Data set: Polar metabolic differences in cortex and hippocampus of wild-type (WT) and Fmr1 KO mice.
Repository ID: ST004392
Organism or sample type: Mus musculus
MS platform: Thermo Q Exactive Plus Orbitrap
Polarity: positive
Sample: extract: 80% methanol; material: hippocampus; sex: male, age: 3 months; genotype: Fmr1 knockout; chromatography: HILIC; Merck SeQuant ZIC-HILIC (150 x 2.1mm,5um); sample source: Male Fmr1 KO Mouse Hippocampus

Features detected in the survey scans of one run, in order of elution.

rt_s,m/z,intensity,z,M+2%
677,882.156,1.3e5,-,-
677,933.109,1.3e5,3,-
677,935.773,8.7e4,-,-
677,627.200,8.7e4,-,-
677,935.329,8.3e4,-,-
677,103.753,8.1e4,-,-
677,930.382,7.9e4,-,-
677,991.525,7.1e4,-,-
677,105.074,7.0e4,-,-
677,120.081,6.1e4,-,-
678,934.109,5.2e5,1,-
678,932.720,4.2e5,-,-
678,840.500,3.7e5,-,-
678,884.419,3.2e5,-,-
678,987.700,3.1e5,-,-
678,884.366,2.5e5,-,-
678,885.051,1.8e5,-,-
678,931.441,1.7e5,-,-
678,800.475,1.5e5,-,-
678,985.994,1.4e5,-,-
678,936.333,1.3e5,-,-
678,935.219,1.2e5,-,-
678,991.351,1.2e5,-,-
678,109.836,9.1e4,-,-
678,166.086,6.5e4,-,-
678,109.869,6.3e4,-,-
678,103.771,5.4e4,-,-
680,884.524,5.6e5,-,-
680,988.997,5.4e5,-,-
680,840.550,3.4e5,-,-
680,840.349,3.1e5,-,-
680,987.644,3.0e5,-,-
680,840.650,2.9e5,-,-
680,934.997,2.8e5,-,-
680,932.997,2.6e5,-,-
680,932.831,2.5e5,3,-
680,885.104,2.1e5,1,-
680,883.683,1.8e5,-,-
680,931.161,1.6e5,-,-
680,931.273,1.5e5,2,-
